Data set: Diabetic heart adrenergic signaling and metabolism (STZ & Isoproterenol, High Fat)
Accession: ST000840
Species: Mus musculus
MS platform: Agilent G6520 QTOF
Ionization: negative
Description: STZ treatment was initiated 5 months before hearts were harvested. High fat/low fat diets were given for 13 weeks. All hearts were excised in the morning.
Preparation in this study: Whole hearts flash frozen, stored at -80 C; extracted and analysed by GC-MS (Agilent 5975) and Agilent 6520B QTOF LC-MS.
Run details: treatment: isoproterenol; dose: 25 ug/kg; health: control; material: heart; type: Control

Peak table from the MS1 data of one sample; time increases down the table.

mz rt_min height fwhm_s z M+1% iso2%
600.491 1.82 3.2e3 14 - - -
675.453 1.82 2.6e3 12 1 45 -
523.263 1.82 1.1e3 11 - - -
577.316 1.84 2.8e3 19 - - -
549.283 1.84 1.3e3 20 - - -
505.251 1.84 1.1e3 12 - - -
575.305 1.85 2.4e3 19 1 50 -
441.252 1.85 2.1e3 8 - - -
602.487 1.85 1.9e3 15 - - -
459.240 1.85 1.8e3 6 - - -
493.203 1.85 1.4e3 18 - - -
491.229 1.85 1.3e3 9 - - -
601.301 1.85 1.0e3 18 - - -
603.479 1.85 8.9e2 9 - - -
565.285 1.85 8.7e2 7 - - -
599.301 1.87 2.5e3 11 - - -
601.493 1.87 1.6e3 13 - - -
603.938 1.87 1.5e3 39 - - -
455.212 1.87 1.2e3 7 - - -
621.295 1.87 1.1e3 13 - - -
566.303 1.89 3.7e3 15 - - -
630.515 1.89 3.2e3 13 - - -
464.287 1.89 2.8e3 20 - - -
494.304 1.89 2.3e3 11 - - -
504.289 1.89 2.3e3 20 - - -
483.232 1.89 1.9e3 11 - - -
508.238 1.89 1.8e3 18 - - -
606.306 1.89 1.8e3 17 - - -
459.232 1.89 1.7e3 10 - - -
547.287 1.89 1.3e3 11 - - -
631.507 1.89 1.2e3 6 - - -
491.223 1.89 1.2e3 9 - - -
258.060 1.89 1.1e3 13 - - -
314.085 1.89 9.7e2 6 - - -
514.214 1.89 9.0e2 15 - - -
446.179 1.90 2.6e3 10 1 36 -
494.300 1.90 2.3e3 18 - - -
507.239 1.90 1.9e3 10 - - -
528.283 1.90 1.8e3 18 - - -
567.298 1.90 1.6e3 19 - - -
152.987 1.90 1.6e3 17 - - -
517.212 1.90 1.5e3 15 - - -
434.231 1.90 1.5e3 13 - - -
467.188 1.90 1.4e3 11 - - -
596.281 1.90 1.2e3 16 - - -
553.186 1.90 1.2e3 10 - - -
568.312 1.90 1.1e3 9 - - -
775.516 1.90 1.0e3 6 - - -
693.949 1.90 1.0e3 35 - - -
241.074 1.90 8.9e2 8 - - -
431.203 1.92 2.1e3 18 - - -
213.117 1.92 1.7e3 15 - - -
506.298 1.92 1.4e3 15 - - -
495.216 1.92 1.4e3 11 - - -
436.243 1.92 1.3e3 12 - - -
278.113 1.92 1.3e3 19 - - -
518.295 1.92 1.2e3 13 - - -
468.233 1.92 1.1e3 13 - - -
894.567 1.92 1.1e3 24 - - -
565.190 1.92 1.0e3 10 - - -
423.133 1.92 1.0e3 6 - - -
700.511 1.92 9.2e2 14 - - -
612.295 1.92 8.8e2 16 - - -
469.928 1.92 8.6e2 16 - - -
581.937 1.93 2.9e3 18 - - -
457.222 1.93 2.9e3 15 1 32 -
440.246 1.93 1.9e3 17 - - -
453.275 1.93 1.5e3 11 - - -
357.917 1.93 1.4e3 17 - - -
508.312 1.93 1.3e3 12 - - -
509.246 1.93 1.2e3 13 - - -
662.263 1.93 9.9e2 17 - - -
192.057 1.93 9.6e2 16 - - -
540.292 1.93 9.5e2 13 - - -
591.299 1.93 9.5e2 26 - - -
251.184 1.93 9.2e2 9 - - -
623.301 1.93 8.4e2 14 - - -
872.540 1.93 8.1e2 8 - - -
488.261 1.93 8.0e2 8 - - -
592.543 1.95 3.6e3 17 1 48 -
242.165 1.95 3.2e3 16 - - -
585.326 1.95 2.4e3 16 1 45 33
419.269 1.95 2.3e3 17 - - -
441.259 1.95 2.3e3 11 - - -
341.199 1.95 2.2e3 16 1 36 -
269.229 1.95 2.0e3 9 - - -
465.293 1.95 1.8e3 15 - - -
265.100 1.95 1.5e3 9 - - -
324.275 1.95 1.3e3 14 - - -
564.516 1.95 1.3e3 17 1 50 -
241.189 1.95 1.2e3 13 - - -
394.247 1.95 1.2e3 10 - - -
560.307 1.95 1.1e3 10 - - -
669.555 1.95 8.8e2 17 - - -
323.188 1.95 8.6e2 13 - - -
657.538 1.97 3.0e3 12 - - -
553.295 1.97 2.9e3 17 - - -
513.209 1.97 2.7e3 16 - - -
157.114 1.97 2.4e3 15 - - -
418.257 1.97 2.3e3 8 - - -
267.219 1.97 2.0e3 4 - - -
441.266 1.97 1.8e3 10 - - -
322.260 1.97 1.6e3 15 - - -
326.291 1.97 1.3e3 15 - - -
421.270 1.97 1.2e3 15 - - -
845.623 1.97 9.6e2 19 - - -
243.174 1.97 9.3e2 14 - - -
495.313 1.97 8.7e2 7 - - -
593.325 1.97 8.6e2 19 - - -
113.017 1.97 8.5e2 15 - - -
118.897 1.97 8.4e2 13 - - -
60.989 1.97 8.3e2 22 - - -
413.449 1.97 8.3e2 9 - - -
307.249 1.98 3.7e3 16 - - -
239.226 1.98 2.4e3 17 - - -
672.526 1.98 2.0e3 6 1 44 -
817.612 1.98 1.9e3 24 - - -
289.127 1.98 1.7e3 23 - - -
892.575 1.98 1.5e3 20 1 82 -
652.547 1.98 1.5e3 10 - - -
365.227 1.98 1.4e3 13 - - -
279.111 1.98 1.3e3 9 - - -
550.291 1.98 1.3e3 18 - - -
868.547 1.98 1.3e3 9 - - -
519.255 1.98 1.0e3 6 - - -
287.215 1.98 9.6e2 4 - - -
116.903 1.98 9.5e2 13 - - -
265.240 1.98 9.2e2 12 - - -
384.243 1.98 8.2e2 6 - - -
144.037 2.00 2.3e3 19 - - -
343.209 2.00 1.8e3 8 - - -
298.258 2.00 1.7e3 12 - - -
153.047 2.00 1.5e3 17 - - -
660.239 2.00 1.4e3 19 - - -
444.309 2.00 1.1e3 10 - - -
479.280 2.00 1.1e3 8 - - -
323.269 2.00 1.1e3 7 - - -
485.276 2.00 1.0e3 6 - - -
145.039 2.00 1.0e3 15 - - -
171.095 2.00 9.0e2 6 - - -
821.596 2.00 8.6e2 9 - - -
277.203 2.02 3.7e3 16 1 28 -
227.189 2.02 3.1e3 16 - - -
168.057 2.02 2.8e3 14 - - -
286.213 2.02 2.4e3 14 - - -
645.573 2.02 1.9e3 12 - - -
345.267 2.02 1.8e3 10 1 29 -
134.040 2.02 1.5e3 14 - - -
443.122 2.02 1.4e3 11 - - -
296.249 2.02 1.1e3 8 - - -
251.187 2.02 1.0e3 13 - - -
473.206 2.03 3.3e3 20 1 36 -
165.064 2.03 2.8e3 7 - - -
207.061 2.03 2.3e3 16 - - -
253.081 2.03 2.1e3 14 - - -
794.552 2.03 2.0e3 14 - - -
997.983 2.03 1.4e3 17 - - -
479.166 2.03 1.4e3 7 - - -
355.104 2.03 8.9e2 11 - - -
213.114 2.05 2.0e3 10 - - -
404.278 2.05 8.6e2 7 - - -
287.148 2.07 2.6e3 23 - - -
644.571 2.08 4.0e3 13 - - -
443.317 2.08 3.9e3 17 - - -
634.589 2.08 3.3e3 12 1 53 -
285.087 2.08 3.3e3 14 - - -
599.211 2.08 3.1e3 16 1 50 30
648.604 2.08 2.7e3 13 - - -
473.365 2.08 2.6e3 12 1 38 -
163.053 2.08 2.4e3 18 - - -
643.546 2.08 2.3e3 12 - - -
123.004 2.08 2.3e3 18 - - -
632.567 2.08 1.9e3 15 1 50 -
263.103 2.08 1.8e3 10 - - -
479.158 2.08 1.7e3 5 - - -
112.044 2.08 1.7e3 22 - - -
91.017 2.08 1.4e3 9 - - -
338.308 2.08 1.2e3 7 - - -
793.277 2.08 1.0e3 11 - - -
343.298 2.08 9.3e2 7 - - -
692.591 2.08 9.2e2 6 - - -
282.385 2.08 8.2e2 7 - - -
551.318 2.10 4.3e3 16 - - -
537.353 2.10 3.9e3 4 - - -
371.051 2.10 3.6e3 8 - - -
149.001 2.10 2.6e3 9 - - -
477.334 2.10 2.6e3 8 - - -
694.609 2.10 2.6e3 9 - - -
708.613 2.10 2.4e3 8 - - -
298.034 2.10 2.3e3 7 - - -
699.497 2.10 1.9e3 19 - - -
402.305 2.10 1.8e3 7 - - -
445.342 2.10 1.7e3 9 - - -
617.467 2.10 1.4e3 6 - - -
676.502 2.10 1.4e3 10 - - -
755.546 2.10 1.3e3 5 - - -
435.324 2.10 1.0e3 16 - - -
373.049 2.10 1.0e3 15 - - -
698.514 2.12 1.6e3 15 - - -
314.075 2.12 1.5e3 12 - - -
788.515 2.12 1.4e3 29 - - -
864.446 2.12 1.3e3 6 - - -
724.514 2.12 1.2e3 22 - - -
760.518 2.12 9.4e2 11 - - -
819.588 2.13 3.9e3 5 - - -
822.580 2.13 3.9e3 10 1 64 43
872.562 2.13 3.7e3 9 1 63 50
845.595 2.13 3.4e3 8 - - -
846.588 2.13 3.3e3 5 - - -
847.605 2.13 3.0e3 10 1 61 -
108.990 2.13 2.6e3 25 - - -
849.621 2.13 2.6e3 8 - - -
896.566 2.13 2.6e3 10 - - -
281.027 2.13 2.3e3 17 - - -
776.531 2.13 2.2e3 16 1 63 -
748.501 2.13 2.1e3 9 1 58 -
778.546 2.13 2.0e3 12 - - -
834.562 2.13 1.7e3 7 - - -
743.574 2.13 1.6e3 7 - - -
744.547 2.13 1.6e3 16 - - -
603.466 2.13 1.6e3 5 - - -
222.087 2.13 1.5e3 18 - - -
260.060 2.13 1.4e3 12 - - -
449.159 2.13 1.4e3 23 - - -
736.507 2.13 1.4e3 8 - - -
746.495 2.13 1.4e3 9 - - -
593.341 2.13 1.1e3 8 - - -
549.292 2.13 1.1e3 12 - - -
816.527 2.13 1.0e3 9 - - -
756.526 2.13 1.0e3 15 - - -
730.520 2.13 1.0e3 5 - - -
762.516 2.13 9.9e2 9 - - -
421.283 2.15 3.7e3 11 1 29 -
421.126 2.15 3.7e3 13 1 28 37
796.561 2.15 3.2e3 9 - - -
365.231 2.15 2.8e3 10 - - -
768.522 2.15 2.3e3 10 1 46 -
850.607 2.15 1.9e3 11 - - -
1007.694 2.15 1.4e3 9 1 58 -
752.542 2.15 1.4e3 19 - - -
509.332 2.15 1.2e3 9 - - -
937.975 2.15 1.2e3 19 - - -
1035.727 2.15 1.1e3 7 - - -
516.310 2.15 8.6e2 7 - - -
943.166 2.15 8.2e2 4 - - -
447.307 2.17 3.5e3 9 1 32 -
1165.223 2.17 3.3e3 12 1 83 60
602.501 2.17 2.4e3 13 - - -
1163.225 2.17 2.3e3 12 1 110 -
818.588 2.17 2.0e3 12 - - -
1009.714 2.17 1.6e3 13 1 71 -
754.530 2.17 1.5e3 15 - - -
899.578 2.17 1.0e3 13 1 52 -
835.582 2.17 1.0e3 13 - - -
716.524 2.17 9.6e2 4 - - -
858.559 2.17 8.4e2 7 1 68 -
1015.190 2.17 8.1e2 13 - - -
864.625 2.17 8.1e2 8 - - -
718.524 2.17 8.0e2 11 - - -
587.301 2.18 3.1e3 15 1 48 56
689.473 2.18 3.0e3 9 1 48 -
779.541 2.18 1.3e3 13 1 71 58
832.606 2.18 1.1e3 12 - - -
702.581 2.20 2.6e3 14 - - -
229.037 2.20 2.6e3 15 - - -
263.032 2.20 1.5e3 10 - - -
696.569 2.20 1.0e3 13 - - -
1091.205 2.20 9.7e2 10 - - -
842.938 2.20 9.5e2 12 - - -
695.496 2.20 9.2e2 11 - - -
739.311 2.20 8.2e2 13 - - -
124.000 2.22 3.0e3 13 - - -
243.050 2.22 2.1e3 16 - - -
691.481 2.22 1.3e3 4 - - -
247.030 2.22 1.0e3 7 - - -
797.552 2.22 9.3e2 11 - - -
719.518 2.22 8.8e2 9 - - -
851.478 2.22 8.5e2 7 - - -
263.098 2.22 8.1e2 10 - - -
1121.663 2.23 3.3e3 11 1 70 63
661.480 2.23 1.7e3 10 - - -
730.515 2.23 1.3e3 10 - - -
736.523 2.23 1.2e3 8 - - -
733.519 2.25 3.3e3 15 1 43 -
753.527 2.25 2.6e3 15 - - -
757.528 2.25 2.3e3 14 1 50 68
521.256 2.25 1.4e3 10 - - -
691.952 2.25 1.4e3 21 - - -
735.529 2.25 1.3e3 14 - - -
984.962 2.25 1.1e3 14 - - -
1161.958 2.25 1.0e3 11 - - -
1017.190 2.25 9.4e2 12 1 84 -
231.034 2.25 9.4e2 14 - - -
761.540 2.25 9.3e2 9 - - -
833.611 2.25 8.9e2 10 - - -
960.936 2.25 8.8e2 11 - - -
1016.190 2.25 8.4e2 11 - - -
829.543 2.25 8.4e2 12 1 75 -
687.564 2.27 3.6e3 11 - - -
991.920 2.27 2.3e3 16 - - -
706.509 2.27 2.1e3 7 - - -
1121.983 2.27 1.6e3 21 - - -
613.877 2.27 1.4e3 13 - - -
717.511 2.27 1.3e3 14 - - -
1009.973 2.27 1.2e3 19 - - -
993.917 2.27 9.3e2 13 - - -
615.869 2.27 8.4e2 15 - - -
697.492 2.28 1.2e3 11 - - -
737.316 2.28 1.1e3 12 - - -
739.556 2.28 8.0e2 11 - - -
841.937 2.30 3.8e3 17 - - -
1112.950 2.30 1.8e3 18 1 38 -
1159.955 2.30 1.8e3 17 1 39 -
708.515 2.30 1.5e3 5 - - -
938.962 2.30 1.2e3 18 - - -
663.483 2.30 1.1e3 4 - - -
728.533 2.30 9.9e2 7 - - -
662.491 2.30 8.8e2 6 - - -
889.932 2.30 8.2e2 12 - - -
693.944 2.30 8.0e2 18 - - -
749.539 2.30 8.0e2 8 - - -
136.884 2.32 2.9e3 13 - - -
711.540 2.32 1.9e3 14 - - -
421.205 2.32 1.3e3 5 - - -
199.027 2.32 1.1e3 15 - - -
713.554 2.32 1.0e3 14 - - -
475.338 2.32 8.7e2 5 - - -
719.510 2.32 8.1e2 6 - - -
309.264 2.33 3.6e3 13 - - -
321.061 2.33 3.5e3 8 - - -
635.185 2.33 2.6e3 16 1 51 53
709.523 2.33 1.9e3 14 - - -
737.540 2.33 1.2e3 14 1 65 -
135.886 2.33 1.1e3 12 - - -
665.475 2.33 8.9e2 4 - - -
745.895 2.33 8.9e2 12 - - -
367.228 2.35 4.0e3 4 - - -
355.096 2.35 2.7e3 5 - - -
523.267 2.35 2.5e3 9 - - -
519.090 2.35 2.1e3 6 - - -
751.539 2.35 2.0e3 17 - - -
515.135 2.35 1.6e3 13 - - -
369.225 2.35 1.5e3 4 - - -
357.098 2.35 1.5e3 8 - - -
205.025 2.35 1.3e3 4 - - -
331.252 2.37 2.7e3 7 - - -
129.014 2.37 2.1e3 6 - - -
279.102 2.37 1.4e3 6 - - -
746.490 2.37 1.1e3 29 - - -
1193.638 2.38 3.6e3 4 1 65 -
1048.540 2.38 3.5e3 4 - - -
1062.549 2.38 3.3e3 5 1 51 -
253.205 2.38 3.2e3 5 - - -
271.089 2.38 2.5e3 5 - - -
305.231 2.38 1.4e3 7 - - -
502.265 2.38 9.4e2 10 - - -
1149.669 2.40 3.8e3 5 1 67 -
1073.626 2.40 3.8e3 6 - - -
576.308 2.40 3.4e3 5 - - -
542.307 2.40 3.2e3 4 - - -
295.214 2.40 2.9e3 7 - - -
662.287 2.40 2.7e3 6 - - -
1101.652 2.40 2.7e3 5 1 52 -
1002.552 2.40 2.6e3 5 - - -
1000.536 2.40 2.5e3 6 - - -
551.290 2.40 2.5e3 6 - - -
564.331 2.40 2.3e3 5 - - -
574.299 2.40 2.1e3 9 1 37 -
478.286 2.40 2.0e3 8 - - -
817.613 2.40 1.9e3 50 - - -
227.189 2.40 1.8e3 5 - - -
500.338 2.40 1.7e3 4 - - -
465.109 2.40 1.7e3 5 - - -
952.535 2.40 1.7e3 7 - - -
271.087 2.40 1.5e3 45 - - -
299.245 2.40 1.4e3 6 - - -
277.200 2.40 1.1e3 9 - - -
928.536 2.42 4.0e3 7 - - -
930.550 2.42 3.9e3 5 1 50 -
518.302 2.42 3.8e3 7 - - -
550.296 2.42 3.5e3 5 - - -
608.366 2.42 3.2e3 6 1 44 -
1075.638 2.42 3.0e3 4 1 63 -
1018.579 2.42 2.7e3 6 1 58 32
224.059 2.42 2.7e3 7 - - -
271.215 2.42 2.2e3 6 - - -
631.324 2.42 2.2e3 6 - - -
267.184 2.42 2.0e3 7 - - -
423.233 2.42 2.0e3 8 - - -
534.295 2.42 1.9e3 8 - - -
1103.667 2.42 1.7e3 6 - - -
491.214 2.42 1.6e3 6 - - -
944.566 2.42 1.6e3 6 - - -
789.521 2.42 1.4e3 24 - - -
957.570 2.42 1.3e3 4 - - -
503.266 2.42 1.1e3 7 - - -
78.954 2.42 1.0e3 5 - - -
816.536 2.42 7.9e2 8 - - -
468.230 2.43 4.3e3 7 - - -
180.009 2.43 4.0e3 8 - - -
